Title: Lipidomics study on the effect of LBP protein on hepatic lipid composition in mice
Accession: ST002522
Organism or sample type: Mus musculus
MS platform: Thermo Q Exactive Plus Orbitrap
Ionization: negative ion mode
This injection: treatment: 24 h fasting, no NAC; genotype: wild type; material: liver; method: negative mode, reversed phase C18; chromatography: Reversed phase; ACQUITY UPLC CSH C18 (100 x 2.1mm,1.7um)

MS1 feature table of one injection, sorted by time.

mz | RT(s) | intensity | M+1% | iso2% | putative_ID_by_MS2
401.142 | 148 | 7.5e6 | 31 | 4 |
297.243 | 156 | 3.5e6 | 21 | 2 |
338.270 | 156 | 2.2e6 | 21 | - |
377.143 | 157 | 7.9e6 | 28 | 3 |
422.140 | 157 | 1.3e6 | 29 | 6 |
654.360 | 159 | 2.0e6 | 49 | 15 |
497.396 | 160 | 2.4e6 | 27 | 5 |
450.301 | 160 | 1.3e6 | - | - |
277.217 | 161 | 1.6e6 | 22 | - |
568.362 | 164 | 2.0e8 | 31 | 6 |
508.341 | 164 | 6.1e6 | 28 | 5 | C25H51NO7P-
1091.727 | 164 | 5.1e6 | 63 | 20 |
326.270 | 165 | 4.9e6 | 23 | - |
636.350 | 165 | 2.4e6 | 35 | - |
378.301 | 165 | 1.4e6 | 24 | - |
395.220 | 165 | 1.4e6 | 25 | - |
271.228 | 166 | 1.7e6 | 18 | - |
612.353 | 168 | 4.4e6 | 33 | 7 |
426.302 | 168 | 4.0e6 | 30 | 5 |
655.474 | 168 | 2.3e6 | 46 | - | C44H63O4-
327.233 | 169 | 4.1e7 | 24 | 3 | C22H31O2-
1003.674 | 170 | 5.8e6 | 53 | 19 |
352.286 | 170 | 5.4e6 | 29 | 4 |
754.391 | 170 | 2.9e6 | 61 | 24 |
594.378 | 170 | 1.4e6 | 34 | - | LPC 20:1, C28H56NO7P [M+HCOO]-
427.158 | 172 | 1.3e7 | 30 | 6 |
386.273 | 172 | 7.0e6 | 23 | 4 | C21H41NO3S [M-H]-
514.166 | 172 | 2.7e6 | 37 | 8 |
738.396 | 172 | 1.3e6 | 53 | 26 |
416.317 | 172 | 1.1e6 | - | - |
283.264 | 173 | 1.9e6 | - | - |
480.309 | 174 | 4.2e8 | 26 | 4 |
961.628 | 176 | 1.9e7 | 51 | 16 | C46H95N2O14P2-
580.235 | 176 | 4.7e6 | 30 | 10 |
480.277 | 177 | 2.2e6 | - | - |
983.610 | 177 | 1.5e6 | 53 | - |
635.507 | 180 | 2.8e6 | 39 | - |
506.325 | 181 | 5.1e6 | 28 | - |
429.195 | 181 | 2.1e6 | 26 | - |
340.285 | 181 | 1.2e6 | 19 | - |
392.317 | 182 | 5.8e6 | 27 | - |
412.289 | 184 | 1.4e7 | 27 | 3 |
548.297 | 184 | 5.0e6 | 28 | 5 |
724.459 | 184 | 1.9e6 | 46 | 13 |
303.233 | 185 | 1.9e7 | 22 | 3 |
667.534 | 185 | 1.7e7 | 40 | 9 |
403.158 | 185 | 1.6e7 | 31 | 4 |
666.537 | 185 | 3.8e6 | - | - |
490.166 | 185 | 2.7e6 | 31 | 9 |
706.391 | 185 | 2.4e6 | 61 | 21 |
448.156 | 185 | 1.3e6 | 29 | - |
353.142 | 186 | 1.8e6 | 20 | - |
735.521 | 186 | 1.7e6 | 42 | 11 |
693.549 | 190 | 5.2e6 | 39 | 11 |
429.174 | 190 | 2.6e6 | 35 | 7 |
719.565 | 195 | 3.4e6 | 42 | 11 |
329.249 | 196 | 3.9e6 | 23 | 3 |
342.247 | 196 | 3.4e6 | 21 | 5 |
265.148 | 196 | 3.1e6 | 12 | 6 |
761.537 | 196 | 1.5e6 | 37 | 12 |
293.176 | 196 | 1.2e6 | 20 | - | C17H25O4-
379.158 | 197 | 1.7e7 | 28 | 3 |
463.289 | 197 | 8.8e6 | 32 | 4 |
231.931 | 197 | 6.3e6 | - | - |
466.166 | 197 | 4.4e6 | 31 | - |
658.391 | 197 | 3.9e6 | 53 | 16 |
524.278 | 197 | 2.5e6 | 34 | 6 | LPE 22:6, C27H44NO7P [M-H]-
582.378 | 197 | 2.4e6 | 32 | 6 | LPC 19:0, C27H56NO7P [M+HCOO]-
362.875 | 197 | 1.5e6 | 28 | 7 |
500.278 | 197 | 1.4e6 | 26 | - |
464.314 | 198 | 1.6e7 | 26 | 5 | C23H47NO6P-
279.233 | 198 | 1.6e7 | 19 | 2 |
354.301 | 198 | 7.7e6 | 23 | 3 |
642.396 | 201 | 2.2e6 | 50 | 17 |
402.301 | 204 | 1.1e7 | 28 | 4 | C25H41NO3 [M-H]-
424.156 | 204 | 2.4e6 | 31 | - |
398.132 | 204 | 1.3e6 | 25 | 31 |
494.325 | 205 | 4.5e6 | 27 | 6 | LPE 19:0, C24H50NO7P [M-H]-
299.259 | 205 | 1.8e6 | 20 | - |
380.317 | 209 | 1.3e6 | 27 | - |
561.358 | 209 | 1.3e6 | 31 | 7 | C28H53N2O7S-
329.248 | 212 | 2.8e6 | 25 | 4 |
429.174 | 215 | 2.0e6 | 32 | 5 |
428.317 | 216 | 1.8e6 | 29 | 5 |
405.174 | 221 | 3.2e6 | 30 | 4 |
368.317 | 221 | 1.7e6 | 25 | 2 |
465.304 | 230 | 1.2e7 | 31 | 3 |
431.189 | 243 | 3.3e6 | 36 | 5 |
331.264 | 248 | 1.7e6 | 23 | 3 |
293.176 | 248 | 1.2e6 | - | - | C17H25O4-
374.132 | 248 | 1.1e6 | 26 | 32 |
355.158 | 249 | 1.4e7 | 25 | 2 |
400.156 | 249 | 1.6e6 | 28 | 5 |
611.394 | 249 | 1.5e6 | - | - |
414.305 | 249 | 1.2e6 | 25 | 5 |
231.931 | 251 | 7.2e6 | - | - |
442.166 | 251 | 2.5e6 | 30 | 6 |
508.341 | 251 | 2.2e6 | 27 | 4 |
594.396 | 251 | 2.0e6 | 44 | - |
610.391 | 254 | 3.3e6 | - | - |
255.233 | 254 | 3.1e6 | 16 | 2 |
636.407 | 258 | 1.5e6 | 48 | 15 |
662.423 | 261 | 2.4e6 | 50 | 15 |
426.172 | 261 | 1.6e6 | 29 | 5 |
479.320 | 261 | 1.4e6 | - | - |
362.875 | 261 | 1.3e6 | 27 | 8 |
381.174 | 262 | 1.2e7 | 29 | 4 |
451.325 | 262 | 5.6e6 | 29 | 4 |
468.182 | 263 | 3.7e6 | 33 | 6 |
265.148 | 263 | 3.0e6 | 12 | 5 |
281.248 | 265 | 7.3e6 | 20 | 2 |
480.309 | 265 | 5.1e6 | 27 | 5 |
791.584 | 265 | 4.5e6 | 47 | 13 |
452.278 | 265 | 1.6e6 | 23 | 5 |
524.278 | 265 | 1.4e6 | 31 | - | LPE 22:6, C27H44NO7P [M-H]-
357.280 | 265 | 1.2e6 | 28 | 4 |
790.587 | 265 | 1.1e6 | - | - |
723.596 | 266 | 4.1e7 | 44 | 11 |
722.600 | 266 | 9.5e6 | - | - |
457.226 | 269 | 1.4e6 | 33 | 6 |
407.189 | 282 | 1.5e6 | 28 | 4 |
736.520 | 288 | 9.7e6 | 49 | 14 |
703.367 | 305 | 1.4e6 | 46 | 15 |
589.390 | 305 | 1.2e6 | 33 | 7 | C30H57N2O7S-
465.341 | 309 | 1.5e6 | 30 | 3 |
443.247 | 333 | 3.6e6 | 36 | 11 |
865.503 | 334 | 8.7e6 | 56 | 17 |
381.174 | 346 | 1.3e6 | 27 | - |
841.503 | 350 | 2.8e7 | 52 | 16 |
767.487 | 350 | 2.8e6 | 50 | 12 | PG 36:5, C42H73O10P [M-H]-
791.487 | 350 | 1.4e6 | 41 | 17 | PG 38:7, C44H73O10P [M-H]-
479.356 | 351 | 1.5e7 | 32 | 4 |
383.189 | 351 | 1.4e7 | 28 | 3 |
666.454 | 351 | 2.8e6 | 51 | 14 |
265.148 | 351 | 2.6e6 | 11 | 5 |
470.198 | 351 | 1.5e6 | 30 | 7 |
231.931 | 353 | 3.2e6 | - | - |
867.518 | 355 | 2.9e6 | 59 | 19 | PG 44:11, C50H77O10P [M-H]-
913.584 | 355 | 2.1e6 | 60 | - |
961.606 | 357 | 6.7e6 | 63 | 20 |
915.599 | 357 | 5.3e6 | 60 | 21 |
951.577 | 357 | 4.6e6 | 61 | 45 |
409.205 | 357 | 2.3e6 | 36 | 4 |
978.596 | 357 | 1.7e6 | 60 | 20 |
817.503 | 359 | 2.4e7 | 50 | 14 |
505.332 | 365 | 2.0e6 | 36 | 7 | C33H45O4-
764.551 | 369 | 2.3e6 | 50 | 14 |
793.503 | 376 | 7.2e6 | 50 | 15 |
867.519 | 378 | 1.8e6 | 53 | 18 | PG 44:11, C50H77O10P [M-H]-
819.519 | 380 | 1.2e6 | 59 | 18 | PG 40:7, C46H77O10P [M-H]-
769.503 | 386 | 1.1e7 | 48 | 13 |
493.372 | 386 | 1.5e6 | 31 | 5 |
881.519 | 401 | 1.4e6 | 51 | 16 | PI 38:6, C47H79O13P [M-H]-
819.519 | 411 | 1.0e7 | 51 | 15 |
845.534 | 414 | 1.9e6 | 57 | 18 |
743.487 | 415 | 1.3e6 | 46 | - | PG 34:3, C40H73O10P [M-H]-
922.561 | 417 | 1.7e6 | 58 | 18 | PC 44:12, C52H80NO8P [M+HCOO]-
798.530 | 419 | 2.6e6 | 46 | 15 |
848.545 | 421 | 3.2e6 | - | - | PC 38:7, C46H78NO8P [M+HCOO]-
821.534 | 425 | 2.2e6 | - | - |
795.519 | 426 | 7.6e6 | 49 | 14 | PG 38:5, C44H77O10P [M-H]-
816.540 | 426 | 3.4e6 | 49 | 14 | C42H78NO9P [M+HCOO]-
822.531 | 428 | 5.9e6 | 47 | - | PC 36:6, C44H76NO8P [M+HCOO]-
588.467 | 428 | 1.3e6 | 40 | 8 |
769.503 | 429 | 1.6e7 | 48 | - | PG 36:4, C42H75O10P [M-H]-
881.519 | 431 | 7.7e6 | 53 | 16 |
824.545 | 432 | 1.1e7 | 51 | 15 | PC 36:5, C44H78NO8P [M+HCOO]-
898.561 | 435 | 5.7e6 | 56 | 17 | PC 42:10, C50H80NO8P [M+HCOO]-
834.509 | 435 | 2.9e6 | 53 | 14 | PE 44:12, C49H74NO8P [M-H]-
848.545 | 436 | 1.5e7 | 54 | 16 | PC 38:7, C46H78NO8P [M+HCOO]-
771.518 | 436 | 1.4e7 | 46 | 13 |
745.551 | 439 | 2.0e6 | 42 | 10 | SM 34:2;O2, C39H77N2O6P [M+HCOO]-
734.477 | 445 | 1.4e6 | 45 | - | PE 36:6, C41H70NO8P [M-H]-
798.530 | 446 | 5.1e6 | 47 | 15 | PC 34:4, C42H76NO8P [M+HCOO]-
806.498 | 446 | 2.4e6 | 53 | 17 | PS 38:6, C44H74NO10P [M-H]-
793.503 | 447 | 7.4e6 | 51 | 23 | PG 38:6, C44H75O10P [M-H]-
925.507 | 447 | 1.7e6 | 51 | 14 |
857.519 | 449 | 8.9e7 | 50 | 15 |
231.931 | 449 | 2.7e6 | - | - |
874.561 | 450 | 2.6e7 | 55 | 17 |
810.509 | 453 | 4.6e6 | 55 | 15 | PE 42:10, C47H74NO8P [M-H]-
760.493 | 454 | 2.3e7 | 48 | 13 |
883.534 | 454 | 2.3e7 | 52 | 16 |
824.546 | 454 | 1.7e7 | 49 | 13 | PC 36:5, C44H78NO8P [M+HCOO]-
821.534 | 454 | 2.5e6 | 51 | 16 | PG 40:6, C46H79O10P [M-H]-
819.519 | 454 | 2.5e6 | 49 | - | PG 40:7, C46H77O10P [M-H]-
818.556 | 454 | 1.6e6 | 43 | 12 | C43H81NO11P-
797.535 | 454 | 1.5e6 | - | - | PG 38:4, C44H79O10P [M-H]-
848.545 | 457 | 1.2e7 | 52 | - | PC 38:7, C46H78NO8P [M+HCOO]-
833.519 | 458 | 3.0e7 | 47 | 15 | PI 34:2, C43H79O13P [M-H]-
774.530 | 458 | 1.1e7 | 46 | 12 | PC 32:2, C40H76NO8P [M+HCOO]-
836.545 | 462 | 6.6e6 | 50 | 15 |
782.498 | 464 | 1.8e6 | 47 | 14 | PS 36:4, C42H74NO10P [M-H]-
859.534 | 465 | 1.2e7 | 48 | 15 |
769.503 | 465 | 1.1e7 | 46 | 14 | PG 36:4, C42H75O10P [M-H]-
733.551 | 465 | 2.9e6 | 39 | 11 |
800.545 | 466 | 3.4e7 | 51 | 13 | PC 34:3, C42H78NO8P [M+HCOO]-
850.561 | 469 | 3.9e7 | 51 | 15 | PC 38:6, C46H80NO8P [M+HCOO]-
786.509 | 469 | 2.6e7 | 49 | 13 | PE 40:8, C45H74NO8P [M-H]-
824.546 | 471 | 1.5e7 | 48 | - | PC 36:5, C44H78NO8P [M+HCOO]-
795.519 | 471 | 2.4e6 | 46 | - | PG 38:5, C44H77O10P [M-H]-
862.561 | 471 | 1.2e6 | 52 | 18 |
876.576 | 472 | 1.2e6 | 51 | 16 | PC 40:7, C48H82NO8P [M+HCOO]-
736.493 | 473 | 1.3e7 | 48 | 11 | PE 36:5, C41H72NO8P [M-H]-
823.550 | 473 | 2.7e6 | - | - | PG 40:5, C46H81O10P [M-H]-
760.493 | 475 | 1.6e7 | 48 | - | C43H71NO8P-
745.503 | 476 | 3.8e7 | 44 | 12 |
826.561 | 480 | 7.3e7 | 50 | 14 |
894.548 | 480 | 1.6e6 | 51 | 14 |
771.519 | 482 | 9.1e6 | 43 | - |
812.546 | 482 | 5.4e6 | 50 | 13 |
748.492 | 482 | 5.0e6 | 45 | 12 |
871.535 | 484 | 7.4e6 | 54 | 15 |
915.600 | 484 | 1.9e6 | 61 | 21 |
1191.771 | 484 | 1.7e6 | 72 | 28 |
712.493 | 486 | 4.6e6 | 45 | 11 | PE 34:3, C39H72NO8P [M-H]-
773.534 | 487 | 6.8e6 | 44 | 10 | C42H79O10P [M-H]-
762.508 | 489 | 1.6e7 | 47 | 13 |
838.561 | 489 | 1.8e6 | 51 | 17 | PC 37:5, C45H80NO8P [M+HCOO]-
736.493 | 490 | 9.0e6 | 45 | - | PE 36:5, C41H72NO8P [M-H]-
774.508 | 490 | 2.1e6 | 52 | 14 | PE 39:7, C44H74NO8P [M-H]-
800.545 | 491 | 7.5e7 | 49 | 13 | PC 34:3, C42H78NO8P [M+HCOO]-
868.533 | 491 | 1.6e6 | - | - | C44H80NNaO12P-
788.547 | 493 | 8.5e6 | 48 | - | PC 33:2, C41H78NO8P [M+HCOO]-
815.531 | 494 | 1.4e6 | 56 | - |
918.549 | 495 | 1.8e6 | 55 | - | C48H82NNaO12P-
850.560 | 498 | 6.0e8 | 52 | 16 | PC 38:6, C46H80NO8P [M+HCOO]-
1656.123 | 498 | 2.2e7 | 102 | 56 |
212.640 | 498 | 6.7e6 | 14 | - |
790.538 | 498 | 4.4e6 | 54 | 14 | C45H77NO8P-
212.891 | 498 | 3.5e6 | - | - |
212.647 | 498 | 2.9e6 | 15 | - |
212.897 | 498 | 1.6e6 | - | - |
924.561 | 499 | 1.3e6 | 59 | - |
909.550 | 501 | 4.3e6 | 53 | - | PI 40:6, C49H83O13P [M-H]-
1553.128 | 502 | 1.5e6 | 114 | 63 |
814.562 | 502 | 1.3e6 | - | - | PC 35:3, C43H80NO8P [M+HCOO]-
747.566 | 503 | 4.3e7 | 47 | 11 |
1682.136 | 503 | 1.7e6 | 88 | 53 |
894.550 | 505 | 1.1e8 | 53 | 16 |
876.576 | 505 | 6.2e7 | 54 | 16 | PC 40:7, C48H82NO8P [M+HCOO]-
724.493 | 505 | 1.9e6 | 35 | 12 | PE 35:4, C40H72NO8P [M-H]-
773.535 | 505 | 1.5e6 | 44 | - |
223.638 | 505 | 1.2e6 | - | - |
738.509 | 506 | 2.3e7 | 45 | 14 |
762.508 | 506 | 2.0e7 | 45 | 14 |
747.501 | 506 | 5.0e6 | 51 | 12 |
788.523 | 506 | 3.7e6 | 58 | - |
816.579 | 506 | 3.0e6 | 39 | 9 |
531.350 | 506 | 2.6e6 | 29 | - |
771.518 | 506 | 2.6e6 | 34 | 74 |
745.503 | 506 | 2.6e6 | 39 | - | PG 34:2, C40H75O10P [M-H]-
770.513 | 506 | 2.5e6 | - | - |
709.482 | 506 | 2.4e6 | 45 | 16 | C40H70O8P-
744.498 | 506 | 1.9e6 | - | - |
950.577 | 506 | 1.9e6 | 50 | 19 |
736.493 | 506 | 1.8e6 | 46 | - | PE 36:5, C41H72NO8P [M-H]-
480.310 | 506 | 1.7e6 | 32 | - |
786.508 | 506 | 1.5e6 | 56 | - | PE 40:8, C45H74NO8P [M-H]-
838.539 | 506 | 1.3e6 | - | - | PE 44:10, C49H78NO8P [M-H]-
760.491 | 506 | 1.3e6 | 45 | - |
799.550 | 506 | 1.1e6 | - | - |
750.505 | 507 | 5.5e6 | 42 | 13 | PE 37:5, C42H74NO8P [M-H]-
920.567 | 509 | 1.9e7 | 54 | 17 |
790.540 | 510 | 1.9e7 | 49 | 14 | C45H77NO8P-
712.493 | 510 | 8.1e6 | 42 | 12 | PE 34:3, C39H72NO8P [M-H]-
585.330 | 510 | 4.1e6 | 48 | 18 |
759.519 | 510 | 1.1e6 | 39 | - | PG 35:2, C41H77O10P [M-H]-
248.973 | 513 | 1.7e6 | - | - |
902.593 | 513 | 1.6e6 | 56 | - | PC 42:8, C50H84NO8P [M+HCOO]-
776.546 | 514 | 1.7e7 | 45 | 12 |
834.529 | 514 | 7.6e6 | 74 | 26 | PS 40:6, C46H78NO10P [M-H]-
821.535 | 514 | 1.9e6 | 55 | - | C46H78O10P-
723.498 | 515 | 1.8e6 | 49 | - | C41H72O8P-
826.561 | 517 | 4.2e8 | 50 | 15 |
1608.122 | 517 | 1.0e7 | 97 | 52 |
1667.112 | 517 | 6.3e6 | 100 | 59 |
206.640 | 517 | 4.8e6 | 14 | - |
766.540 | 517 | 2.9e6 | 60 | 21 | C43H77NO8P-
206.891 | 517 | 2.4e6 | - | - |
206.646 | 517 | 2.2e6 | 20 | - |
885.550 | 518 | 3.6e8 | 52 | 16 |
221.387 | 518 | 4.0e6 | 16 | - |
221.394 | 518 | 2.1e6 | - | - |
221.638 | 518 | 1.9e6 | - | - |
1544.070 | 519 | 1.3e7 | 100 | 51 |
1649.066 | 519 | 3.6e6 | 97 | 50 |
762.508 | 520 | 7.0e8 | 48 | 13 |
1526.023 | 520 | 1.6e7 | 100 | 51 |
911.567 | 520 | 2.8e6 | 52 | - |
301.222 | 520 | 1.6e6 | - | - |
830.498 | 522 | 1.4e6 | 33 | - |
1570.084 | 523 | 3.3e6 | 105 | 54 |
852.576 | 524 | 7.7e7 | 51 | 15 | PC 38:5, C46H82NO8P [M+HCOO]-
788.524 | 525 | 2.2e8 | 50 | 15 |
747.519 | 525 | 5.0e7 | 44 | 11 |
870.550 | 525 | 4.7e6 | 58 | 16 |
1552.037 | 525 | 3.6e6 | 84 | 46 |
1578.053 | 525 | 2.1e6 | 110 | - |
580.495 | 526 | 3.8e6 | 34 | - | C35H66NO5-
861.550 | 527 | 1.6e7 | 53 | 17 | PI 36:2, C45H83O13P [M-H]-
1546.083 | 527 | 5.4e6 | 93 | 62 |
1520.069 | 527 | 3.5e6 | 90 | - |
1584.121 | 527 | 1.6e6 | 92 | - |
802.560 | 530 | 6.6e8 | 48 | 13 | PC 34:2, C42H80NO8P [M+HCOO]-
1560.122 | 530 | 2.9e7 | 90 | 48 |
200.640 | 530 | 7.4e6 | 13 | - |
742.539 | 530 | 6.0e6 | 42 | - |
896.567 | 530 | 3.5e6 | 48 | 22 |
200.891 | 530 | 3.4e6 | - | - |
200.646 | 530 | 3.4e6 | 14 | - |
200.897 | 530 | 1.6e6 | - | - |
699.497 | 531 | 2.7e6 | 33 | - | C39H73O8P [M-H]-
766.540 | 531 | 2.0e6 | - | - | C43H77NO8P-
794.536 | 531 | 1.3e6 | 50 | - | C44H77NO9P-
797.535 | 532 | 5.6e6 | 51 | 14 | PG 38:4, C44H79O10P [M-H]-
744.565 | 532 | 3.2e6 | 48 | - |
749.580 | 532 | 1.8e6 | 51 | - | SM 34:0;O2, C39H81N2O6P [M+HCOO]-
864.577 | 534 | 7.5e6 | 56 | 18 | PC 39:6, C47H82NO8P [M+HCOO]-
814.538 | 534 | 3.3e6 | 50 | - | PE 42:8, C47H78NO8P [M-H]-
1586.136 | 534 | 2.8e6 | 93 | 51 |
846.551 | 534 | 2.8e6 | 44 | 20 |
828.577 | 535 | 1.0e8 | 48 | 14 |
688.492 | 535 | 1.4e6 | 43 | - |
207.144 | 535 | 1.1e6 | - | - |
810.529 | 536 | 1.2e7 | 47 | 14 |
738.508 | 538 | 4.9e8 | 47 | 12 |
1478.023 | 538 | 1.1e7 | 89 | 44 | C82H147N2O16P2-
1496.070 | 538 | 5.8e6 | 95 | 42 |
1522.085 | 538 | 3.3e6 | 87 | 48 |
1175.777 | 539 | 5.9e6 | 75 | 31 |
806.497 | 539 | 2.1e6 | 59 | - |
1221.783 | 539 | 2.1e6 | 69 | 27 | C74H109O14-
836.582 | 539 | 1.5e6 | 47 | - |
1504.038 | 540 | 2.8e6 | 84 | 50 |
872.566 | 540 | 1.4e6 | 45 | 20 |
840.577 | 541 | 2.3e6 | 50 | - |
761.583 | 541 | 1.1e6 | 46 | - |
764.524 | 543 | 2.7e8 | 47 | 13 |
773.534 | 543 | 2.4e7 | 49 | 13 | PG 36:2, C42H79O10P [M-H]-
887.566 | 543 | 1.9e7 | 52 | 15 | PI 38:3, C47H85O13P [M-H]-
1530.054 | 543 | 4.0e6 | 88 | 45 |
606.511 | 543 | 2.3e6 | 46 | - | C37H68NO5-
911.567 | 543 | 1.3e6 | 46 | - | PI 40:5, C49H85O13P [M-H]-
231.931 | 543 | 1.1e6 | - | - |
852.576 | 544 | 2.5e7 | 51 | - | PC 38:5, C46H82NO8P [M+HCOO]-
832.512 | 544 | 1.8e6 | 54 | - |
790.537 | 545 | 7.9e6 | 46 | 13 |
1548.099 | 545 | 1.5e6 | 100 | 45 |
828.577 | 547 | 9.0e7 | 50 | 15 |
797.605 | 547 | 3.3e6 | 48 | - |
810.567 | 547 | 3.0e6 | 46 | - |
896.566 | 547 | 1.5e6 | 56 | 22 |
1498.085 | 548 | 2.0e6 | 94 | 52 |
714.508 | 550 | 2.6e8 | 44 | 11 |
746.514 | 550 | 3.3e7 | 49 | 13 |
899.566 | 550 | 4.7e6 | 57 | 14 | PI 39:4, C48H85O13P [M-H]-
1430.024 | 550 | 3.8e6 | 98 | 45 | C78H147N2O16P2-
782.496 | 550 | 2.3e6 | 34 | - | C40H74NNaO10P-
575.539 | 551 | 6.3e6 | 38 | 11 |
776.524 | 552 | 2.8e7 | 48 | 14 |
840.576 | 552 | 1.9e7 | 50 | 15 |
568.495 | 553 | 9.9e6 | 39 | 8 | C34H66NO5-
740.524 | 555 | 1.2e8 | 46 | 12 |
772.529 | 555 | 8.2e6 | - | - | C45H76NO7P [M-H]-
808.512 | 556 | 1.8e6 | 53 | - | C42H76NNaO10P-
761.535 | 557 | 1.4e6 | - | - | PG 35:1, C41H79O10P [M-H]-
812.582 | 559 | 7.5e6 | 50 | 13 | C44H82NO7P [M+HCOO]-
748.528 | 560 | 3.1e6 | 49 | 13 |
598.506 | 560 | 1.4e6 | 37 | - | C35H68NO6-
799.550 | 560 | 1.4e6 | 67 | 23 | PG 38:3, C44H81O10P [M-H]-
752.524 | 561 | 2.0e6 | - | - | PE 37:4, C42H76NO8P [M-H]-
703.497 | 561 | 1.5e6 | - | - |
764.524 | 563 | 5.9e7 | 48 | 15 |
838.597 | 563 | 7.9e6 | 50 | - | C46H84NO7P [M+HCOO]-
913.582 | 563 | 4.7e6 | 52 | 19 | PI 40:4, C49H87O13P [M-H]-
816.577 | 564 | 2.2e7 | 48 | 15 | PC 35:2, C43H82NO8P [M+HCOO]-
887.565 | 564 | 7.1e6 | 49 | 16 | PI 38:3, C47H85O13P [M-H]-
878.592 | 567 | 3.1e8 | 54 | 16 | C48H84NO8P [M+HCOO]-
854.593 | 567 | 1.0e7 | 52 | 17 | PC 38:4, C46H84NO8P [M+HCOO]-
1712.185 | 567 | 6.8e6 | 102 | 53 |
219.648 | 567 | 3.5e6 | 16 | - |
946.580 | 567 | 2.6e6 | 55 | 18 | C50H86NNaO12P-
219.899 | 567 | 1.9e6 | - | - |
219.655 | 567 | 1.5e6 | 17 | - |
952.593 | 567 | 1.4e6 | 58 | 21 |
819.575 | 567 | 1.2e6 | 30 | - |
904.608 | 569 | 2.1e6 | 61 | 21 |
1556.107 | 569 | 1.4e6 | 101 | 51 |
722.514 | 571 | 9.9e7 | 46 | 12 | C41H74NO7P [M-H]-
790.540 | 571 | 1.2e7 | 49 | 14 |
752.524 | 572 | 4.5e7 | 48 | 12 |
922.582 | 572 | 3.4e7 | 54 | 18 |
748.529 | 573 | 3.9e7 | 49 | 13 | C43H76NO7P [M-H]-
766.539 | 573 | 1.2e7 | 51 | 13 |
778.561 | 576 | 1.6e8 | 45 | 12 |
1512.121 | 576 | 2.6e6 | 86 | 44 |
846.548 | 576 | 2.1e6 | 50 | 17 |
775.598 | 577 | 2.7e7 | 48 | 12 | SM 36:1;O2, C41H83N2O6P [M+HCOO]-
774.546 | 577 | 2.4e6 | - | - | C45H78NO7P [M-H]-
